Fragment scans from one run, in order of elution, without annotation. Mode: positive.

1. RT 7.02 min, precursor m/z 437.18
133.101:45 171.117:46 173.096:47 185.096:47 187.112:45 211.112:47 215.107:48 225.127:51 237.128:44 239.107:83 241.123:52 243.102:47 253.122:44 257.117:50 267.101:44 271.133:77 281.116:52 285.112:45 285.148:51 299.127:100 309.110:44 313.143:86 327.122:69 327.159:49 331.154:62 341.138:80 341.175:50 345.134:59 359.149:87 359.187:44 373.165:44 387.141:65 391.175:49 405.156:88 419.160:72 419.210:60

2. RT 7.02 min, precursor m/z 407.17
109.065:9 119.086:10 157.101:11 159.117:9 173.096:9 183.117:9 185.096:11 211.112:8 213.128:9 223.112:9 227.107:15 241.122:18 255.101:13 255.137:10 269.117:17 269.153:10 283.133:14 283.169:10 287.128:11 297.112:10 297.149:12 301.143:15 311.127:12 311.164:9 315.122:18 315.160:9 329.138:20 329.175:10 343.154:10 347.148:11 357.133:9 361.165:10 375.145:16 389.155:17 389.198:9 407.169:100

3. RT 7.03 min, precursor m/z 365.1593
157.101:24 159.081:19 171.117:24 175.112:21 185.096:24 185.133:18 187.112:25 189.091:18 199.112:31 213.091:24 213.127:22 217.122:22 227.106:35 231.101:23 231.138:19 241.123:34 245.117:33 245.153:19 255.138:22 259.132:42 269.120:22 269.149:19 273.113:27 287.128:47 287.163:25 301.143:26 301.179:23 305.138:33 315.122:23 315.159:20 319.154:24 329.171:19 333.132:33 347.149:34 347.186:34 365.159:100

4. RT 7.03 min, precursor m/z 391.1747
119.086:10 121.101:9 149.023:100 157.101:11 171.117:8 183.117:9 185.096:8 197.096:11 211.112:12 215.107:10 225.128:11 229.123:9 239.107:12 239.143:9 243.101:8 243.138:9 253.122:13 257.118:8 257.154:9 267.138:16 271.134:14 285.111:11 285.149:14 295.132:13 299.127:10 299.164:11 313.143:22 327.159:18 331.118:9 331.154:14 345.169:13 355.154:10 359.112:8 359.152:14 373.165:24 391.174:88

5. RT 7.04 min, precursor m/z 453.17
149.096:50 157.101:67 163.075:52 197.096:55 213.091:51 227.108:100 231.102:53 239.107:50 241.123:55 243.102:52 255.102:65 255.138:66 259.096:61 269.117:90 273.112:80 283.097:50 283.133:69 287.128:77 297.112:56 311.127:54 315.122:92 315.159:49 325.107:53 325.144:54 329.138:54 343.118:73 347.150:54 357.133:51 357.171:74 371.150:60 375.139:92 375.181:51 403.138:72 403.181:55 421.150:81 447.347:61

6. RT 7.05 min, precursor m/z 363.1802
157.102:28 171.117:40 173.097:25 183.117:24 187.111:27 197.096:28 197.133:27 199.111:27 201.128:26 211.112:25 211.148:24 215.107:34 225.129:32 229.122:33 239.107:32 239.143:27 243.102:31 243.138:37 257.117:39 257.154:45 267.138:23 271.098:28 271.134:26 271.166:26 285.112:35 285.148:52 299.164:49 303.123:36 303.159:30 317.175:44 327.159:44 331.118:37 331.157:25 345.133:26 345.170:74 363.181:100

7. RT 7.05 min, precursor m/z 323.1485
119.086:24 145.102:25 147.117:26 157.101:36 159.117:33 161.096:27 171.117:33 173.132:34 175.112:44 177.091:24 185.096:28 189.091:38 189.128:27 191.107:23 199.112:42 203.070:26 203.106:53 217.085:32 217.123:65 227.107:25 231.102:32 231.138:30 245.118:68 259.134:30 259.170:38 263.093:24 263.128:46 273.112:40 277.144:40 277.181:22 287.127:24 287.164:32 291.123:31 305.138:47 305.175:46 323.148:100

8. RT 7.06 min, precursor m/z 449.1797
93.070:5 109.065:8 119.086:6 173.097:6 201.091:6 211.114:5 223.112:6 225.092:6 227.106:6 237.128:6 251.107:4 255.140:5 265.122:9 269.117:6 269.152:5 279.139:6 283.133:6 297.115:4 297.148:8 311.127:8 311.164:6 325.143:11 325.181:6 329.137:4 339.122:7 339.159:4 343.155:4 353.138:6 357.134:6 371.149:8 371.188:6 389.161:4 417.159:11 431.169:9 447.347:5 449.185:100

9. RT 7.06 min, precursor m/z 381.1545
145.101:20 157.101:17 159.081:18 171.117:16 173.096:19 187.112:23 197.133:16 199.112:17 201.091:23 215.107:36 229.088:21 229.123:25 243.102:34 243.140:22 247.096:17 257.116:24 257.154:24 261.112:24 271.096:19 271.133:18 275.128:24 285.112:19 285.148:26 289.107:27 289.144:22 303.122:30 303.158:23 317.173:29 321.133:24 331.117:20 331.154:23 345.170:22 349.128:28 363.142:18 363.180:31 381.152:100

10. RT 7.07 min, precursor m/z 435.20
107.085:51 145.100:53 157.100:56 171.116:53 211.111:53 215.106:63 227.107:48 237.127:57 241.121:61 251.142:49 255.100:57 269.115:71 269.152:64 279.137:54 283.132:71 297.110:93 297.146:99 311.126:74 311.162:65 315.121:56 325.141:80 329.136:62 329.173:68 339.121:54 339.158:67 343.152:64 357.130:77 357.169:100 371.185:64 375.141:54 385.163:72 389.196:59 399.179:52 403.133:99 417.149:67 417.199:97

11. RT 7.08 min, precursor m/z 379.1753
119.086:25 157.101:33 171.117:35 185.096:26 187.112:25 195.117:26 199.111:34 213.091:40 213.127:32 223.112:26 227.108:36 229.123:27 231.101:27 241.086:28 241.122:51 245.117:32 255.138:44 259.096:32 259.133:35 269.117:34 269.153:26 273.113:31 273.149:45 283.133:44 287.128:42 297.148:29 301.144:61 315.159:43 319.153:32 329.138:37 333.170:34 343.155:40 347.112:32 347.150:56 361.165:67 379.176:100

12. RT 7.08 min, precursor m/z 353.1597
83.049:35 119.086:33 145.101:38 147.117:33 159.080:44 159.117:46 161.097:34 171.117:36 173.096:48 175.112:32 187.112:68 189.091:30 191.107:31 201.091:43 201.128:35 205.123:37 215.107:66 219.101:36 229.122:66 233.117:61 243.102:49 243.138:35 247.132:63 257.118:56 261.111:59 275.128:97 289.144:47 289.180:31 293.138:44 303.123:47 307.154:40 317.174:32 321.133:55 335.149:69 335.186:33 353.159:100

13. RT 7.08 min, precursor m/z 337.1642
133.101:38 143.086:38 145.101:35 157.101:45 159.117:46 161.096:36 171.117:56 173.097:44 175.075:35 185.097:45 187.111:34 189.091:44 189.127:37 199.075:34 199.111:60 203.107:51 213.128:39 217.086:54 217.122:70 231.102:42 231.138:60 241.123:39 245.118:55 245.154:34 249.112:34 259.096:36 259.133:94 273.149:64 277.107:40 277.144:61 287.127:47 291.159:59 301.144:50 305.138:36 319.154:100 337.165:100

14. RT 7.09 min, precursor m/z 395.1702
107.086:20 119.086:20 145.101:19 157.102:22 159.080:27 173.096:22 183.117:20 187.112:22 197.096:31 199.113:25 201.091:23 201.128:20 211.113:28 213.128:21 215.107:34 225.128:22 229.123:41 243.101:28 243.138:23 257.117:46 271.097:19 271.133:39 275.127:29 285.112:29 289.143:28 299.128:37 299.164:19 303.122:41 317.139:56 331.154:20 335.150:27 345.133:33 349.163:23 363.145:38 377.157:38 395.169:100

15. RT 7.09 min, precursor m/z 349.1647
143.086:18 157.101:29 159.117:21 171.117:25 173.097:26 173.133:19 183.117:22 185.132:20 187.112:21 197.096:19 197.133:19 201.090:24 201.127:21 211.112:28 215.106:28 225.128:31 229.087:22 229.122:34 239.143:18 243.138:51 253.123:19 257.118:19 257.154:34 267.138:19 271.096:20 271.133:43 285.149:45 289.108:26 289.144:37 299.128:20 303.159:58 313.143:27 317.140:32 331.154:55 331.191:23 349.165:100

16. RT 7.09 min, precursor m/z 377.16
159.117:8 169.101:10 171.117:10 173.096:10 183.117:8 185.132:8 197.133:8 201.091:9 211.113:11 213.127:7 215.107:9 225.091:9 225.128:9 229.122:12 239.107:10 243.139:14 253.122:10 257.117:13 257.153:10 271.133:14 271.169:8 281.117:9 285.113:11 285.149:10 299.127:14 299.164:13 313.143:12 313.180:15 317.138:17 331.153:15 331.190:10 341.176:10 345.134:11 359.147:15 359.187:18 377.158:100

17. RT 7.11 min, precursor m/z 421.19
107.086:16 133.101:16 159.081:18 169.101:20 173.096:20 183.117:18 185.133:17 197.133:19 209.133:17 211.112:27 213.091:16 225.127:16 229.123:17 237.127:18 241.122:22 255.140:25 265.121:16 269.117:18 269.152:21 283.132:29 297.112:22 297.147:30 301.142:20 311.127:23 315.158:19 325.142:23 329.139:20 343.154:30 357.171:23 361.166:21 371.151:32 375.179:16 385.163:17 389.163:25 403.175:35 421.189:100

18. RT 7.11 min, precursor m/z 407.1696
149.097:8 161.096:8 171.117:10 183.117:8 185.132:7 213.092:8 213.128:10 215.107:8 223.112:8 225.127:10 227.107:12 241.123:14 255.102:11 255.139:10 269.117:15 269.150:10 283.133:12 283.168:8 287.128:14 297.112:10 301.143:13 311.128:12 315.157:10 325.180:8 329.138:16 329.176:10 343.154:9 343.192:9 347.150:11 357.134:11 361.165:9 371.187:7 375.144:16 389.157:17 389.202:13 407.170:100

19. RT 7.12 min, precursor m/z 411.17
145.102:18 157.101:18 159.081:20 161.096:18 173.096:19 189.092:24 199.112:23 213.091:21 215.107:21 217.123:21 227.107:32 231.101:26 241.086:19 241.123:22 245.117:40 255.102:28 255.138:21 259.096:20 269.153:17 273.112:27 273.148:20 287.128:29 287.163:18 291.123:19 301.107:31 301.143:21 305.138:20 315.127:27 315.159:26 319.118:28 319.156:21 333.133:25 337.128:19 361.127:22 379.134:28 411.165:100

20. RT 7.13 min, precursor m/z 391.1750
149.023:100 159.117:8 167.034:12 171.118:8 173.096:9 183.117:11 187.112:9 197.097:9 211.112:8 215.107:9 225.128:11 227.108:8 229.123:10 239.107:8 239.143:8 241.122:8 243.139:9 253.123:14 257.118:9 267.101:9 267.138:12 271.133:14 285.112:10 285.149:15 299.128:8 299.164:12 313.143:18 327.159:16 331.116:8 331.154:14 341.139:10 345.171:10 355.155:9 359.150:12 373.164:19 391.175:72

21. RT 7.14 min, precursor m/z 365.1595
157.101:25 159.081:24 171.117:27 185.096:25 185.132:21 187.112:23 199.112:38 203.107:23 213.091:23 213.128:25 217.086:24 217.123:25 227.107:40 231.101:23 231.137:23 241.122:36 245.117:35 259.133:46 269.119:28 269.151:23 273.113:25 273.149:24 287.128:48 287.163:23 301.143:24 301.180:28 305.138:32 315.122:21 319.153:36 319.191:23 329.137:21 329.175:25 333.134:34 347.149:28 347.185:39 365.159:100

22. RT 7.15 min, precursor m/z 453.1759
145.101:12 185.097:14 201.091:11 213.091:11 215.107:15 225.128:11 227.107:15 229.123:12 231.102:11 241.122:14 255.103:11 255.139:13 259.097:12 259.133:12 269.118:14 273.112:10 283.097:13 283.132:13 287.127:13 297.112:14 297.148:14 301.105:13 301.143:14 311.127:14 315.122:14 325.107:14 325.144:11 329.139:12 343.118:19 357.135:16 361.129:19 375.142:17 403.137:11 421.148:15 447.347:11 453.177:100

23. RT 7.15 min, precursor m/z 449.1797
105.070:4 119.086:8 121.101:6 159.081:4 159.117:4 185.096:7 189.091:4 197.096:4 211.112:8 215.108:7 223.113:7 241.122:7 253.123:6 255.139:6 269.117:7 283.132:7 297.149:5 311.128:8 311.165:6 325.144:6 339.121:6 343.156:8 353.138:6 353.176:7 357.133:6 371.148:7 371.189:4 375.144:7 385.165:7 385.206:6 389.160:4 413.198:6 417.154:13 431.164:6 447.348:7 449.186:100

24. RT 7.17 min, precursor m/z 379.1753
157.101:31 159.117:25 171.117:34 173.097:35 185.096:34 185.132:23 199.112:38 201.090:27 213.092:25 213.126:29 217.123:24 227.108:30 231.101:31 231.138:23 241.086:23 241.123:46 245.117:28 255.138:47 257.117:23 259.133:43 269.117:28 273.112:28 273.148:40 283.133:40 287.092:25 287.128:40 301.107:24 301.143:67 315.158:39 319.154:48 329.139:32 333.170:37 343.154:28 347.151:36 361.165:56 379.176:100

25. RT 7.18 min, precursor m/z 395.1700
157.102:19 159.117:18 161.096:16 171.117:19 173.096:17 183.117:16 185.133:15 197.096:16 199.112:16 201.091:19 211.111:22 213.128:20 215.107:26 229.087:15 229.122:34 239.108:22 243.102:28 243.138:25 257.117:42 271.096:17 271.133:31 275.128:23 285.112:30 285.148:20 289.143:26 299.127:28 299.164:20 303.123:22 317.138:37 331.154:25 335.149:24 345.134:34 349.163:17 363.144:25 377.156:22 395.169:100

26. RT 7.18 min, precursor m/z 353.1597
119.086:28 133.101:28 145.101:37 159.081:28 159.117:33 171.117:35 173.096:46 173.132:32 175.076:29 177.091:27 187.075:35 187.111:50 189.091:29 191.107:32 201.091:46 205.123:43 215.107:71 219.101:39 229.123:45 233.118:54 243.102:41 243.138:30 247.097:27 247.133:44 257.118:31 261.112:48 261.149:31 275.128:76 289.143:32 293.139:45 303.122:48 317.175:27 321.134:55 335.149:48 335.186:27 353.160:100

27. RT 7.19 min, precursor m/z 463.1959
95.049:7 107.086:7 109.065:7 119.086:13 121.101:7 123.080:8 135.080:7 159.080:8 161.097:7 163.076:8 171.117:8 195.117:7 239.107:7 241.123:13 251.106:12 255.140:11 265.123:12 279.102:7 279.138:13 283.133:7 293.117:13 297.113:11 307.133:11 311.129:7 339.123:10 339.161:16 353.138:14 367.154:15 371.149:7 385.125:7 385.167:6 399.183:13 427.217:12 431.172:20 445.186:19 463.202:100

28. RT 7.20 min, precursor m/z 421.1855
123.081:16 145.101:20 157.101:18 169.102:16 171.117:18 173.096:22 183.117:18 199.112:20 209.133:18 223.112:19 225.128:16 227.107:27 229.123:19 237.128:23 241.123:17 255.102:16 255.139:26 265.123:17 267.138:17 269.117:22 283.132:34 297.148:34 311.127:30 315.159:23 325.144:35 329.139:27 339.159:17 343.155:40 357.170:23 361.165:16 371.148:18 385.164:17 389.122:18 389.161:21 403.174:33 421.190:100

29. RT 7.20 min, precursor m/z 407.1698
171.117:10 173.096:9 183.117:11 185.096:9 195.117:9 197.133:9 199.112:10 201.128:8 209.133:9 213.091:9 225.128:9 227.107:11 231.102:9 241.123:16 243.138:8 251.107:9 255.100:12 255.137:12 269.117:17 269.153:9 283.133:13 287.128:14 297.112:12 301.143:14 311.127:9 315.122:16 315.159:11 329.138:22 329.176:12 347.149:14 357.134:12 361.164:9 375.145:20 389.154:19 389.204:13 407.169:100

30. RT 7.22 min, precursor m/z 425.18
173.096:21 185.097:22 189.091:23 199.112:21 201.091:22 213.091:27 213.128:21 215.107:22 217.086:24 227.108:35 229.123:25 231.102:29 241.123:26 245.118:25 255.101:40 259.097:24 259.133:28 269.117:30 273.112:32 283.096:25 283.133:23 287.128:42 297.111:29 301.106:26 301.143:31 305.138:24 315.123:41 315.159:28 329.138:38 333.133:22 347.149:31 365.161:26 375.145:27 393.160:30 407.170:24 425.181:100

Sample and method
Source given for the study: environmental samples
Instrument: Q Exactive
Method: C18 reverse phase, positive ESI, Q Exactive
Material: seawater dissolved organic matter
Latitude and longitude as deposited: 34.85 N, 121.59 W
Extract: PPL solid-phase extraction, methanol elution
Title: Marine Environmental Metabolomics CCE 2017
